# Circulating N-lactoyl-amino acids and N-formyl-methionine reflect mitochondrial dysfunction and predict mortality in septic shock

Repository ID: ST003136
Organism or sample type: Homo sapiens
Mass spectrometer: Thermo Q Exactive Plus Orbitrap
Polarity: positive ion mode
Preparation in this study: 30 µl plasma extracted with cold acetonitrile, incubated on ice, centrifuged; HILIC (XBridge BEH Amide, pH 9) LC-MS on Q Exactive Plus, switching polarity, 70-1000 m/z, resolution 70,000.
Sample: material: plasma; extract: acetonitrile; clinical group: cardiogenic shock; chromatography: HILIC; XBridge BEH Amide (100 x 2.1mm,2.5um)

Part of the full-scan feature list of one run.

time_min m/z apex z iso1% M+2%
5.15 248.149 9.2e6 1 13 -
5.15 157.061 4.5e6 1 6 -
5.15 182.081 4.4e6 1 8 -
5.15 337.114 2.9e6 1 15 -
5.15 204.134 1.5e6 1 8 -
5.15 188.128 1.5e6 1 10 -
5.17 198.097 5.6e6 1 5 1
5.17 204.118 4.2e6 - - -
5.17 180.087 2.5e6 1 7 -
5.17 186.107 2.0e6 1 3 -
5.19 247.093 6.7e6 1 9 4
5.21 120.066 2.4e6 1 4 -
5.23 104.071 4.4e7 1 5 -
5.23 286.120 2.0e6 - - -
5.24 106.086 5.4e6 1 4 -
5.24 252.078 2.7e6 1 11 -
5.24 263.074 2.1e6 1 9 -
5.24 230.096 1.6e6 1 9 -
5.26 337.114 3.5e7 1 15 2
5.26 127.050 2.5e6 1 5 -
5.26 128.071 1.2e6 1 7 -
5.28 269.125 5.4e6 1 12 -
5.28 280.139 4.0e6 1 13 -
5.28 134.081 3.6e6 1 5 -
5.28 302.121 3.2e6 1 11 -
5.28 286.159 3.1e6 - - -
5.28 308.141 2.5e6 1 6 -
5.28 148.097 1.5e6 - - -
5.30 122.081 3.1e6 1 4 -
5.30 417.198 2.2e6 1 19 -
5.30 295.129 2.0e6 - - -
5.30 131.118 1.5e6 1 7 -
5.32 494.202 4.4e6 1 25 -
5.34 148.043 2.6e6 - - -
5.36 453.162 3.0e6 1 19 -
5.36 219.027 2.2e6 1 6 7
5.36 225.047 1.9e6 - - -
5.36 143.082 1.4e6 - - -
5.40 119.925 1.9e6 - - -
5.44 96.928 5.1e6 - - -
5.44 218.943 1.9e6 - - -
5.44 530.827 1.8e6 1 12 38
5.46 136.940 2.9e8 1 2 15
5.46 234.917 1.4e8 1 4 22
5.46 430.871 2.3e7 1 9 36
5.46 528.848 2.0e7 1 11 42
5.46 178.873 1.8e7 - - -
5.46 290.884 1.6e7 1 4 29
5.46 626.825 1.4e7 1 13 43
5.46 372.829 9.1e6 1 7 33
5.46 470.806 4.0e6 1 8 43
5.46 666.760 3.0e6 1 28 54
5.46 238.913 2.5e6 1 5 -
5.46 316.920 2.2e6 1 6 21
5.46 568.783 2.2e6 1 15 47
5.46 764.737 2.2e6 1 30 57
5.46 628.803 1.8e6 1 11 49
5.46 140.936 1.7e6 - - -
5.46 862.715 1.3e6 1 45 79
5.46 180.872 1.2e6 - - -
5.46 434.867 1.2e6 - - -
5.48 332.894 1.2e8 1 7 28
5.48 336.890 3.8e6 1 9 5
5.48 724.802 3.7e6 1 15 50
5.48 192.907 3.4e6 - - -
5.48 334.874 2.1e6 1 7 32
5.48 532.845 1.5e6 1 11 8
5.48 822.779 1.5e6 1 19 68
5.48 486.838 1.4e6 1 12 44
5.52 361.921 6.4e6 1 7 27
5.52 658.862 3.2e6 1 8 44
5.52 136.935 2.2e6 - - -
5.52 136.945 1.9e6 - - -
5.52 557.875 1.8e6 1 14 38
5.52 655.852 1.6e6 1 11 41
5.54 168.977 4.6e7 - - -
5.54 165.967 2.3e7 1 3 14
5.54 364.931 1.3e7 1 4 26
5.54 93.065 1.3e7 - - -
5.54 266.954 1.0e7 1 2 23
5.54 170.975 6.7e6 - - -
5.54 90.055 5.4e6 - - -
5.54 263.944 4.6e6 1 6 22
5.54 560.885 3.4e6 1 6 44
5.54 462.908 3.1e6 1 7 36
5.54 322.920 1.7e6 - - -
5.54 295.981 1.6e6 - - -
5.54 298.991 1.5e6 - - -
5.54 396.967 1.4e6 - - -
5.54 393.957 1.4e6 - - -
5.54 459.898 1.4e6 1 12 45
5.58 176.875 7.8e7 - - -
5.58 170.033 9.0e6 - - -
5.58 173.052 7.1e6 - - -
5.58 207.989 6.2e6 - - -
5.58 132.077 5.9e6 - - -
5.58 211.007 4.4e6 - - -
5.58 246.004 2.7e6 - - -
5.58 119.925 2.5e6 - - -
5.58 136.936 1.7e6 - - -
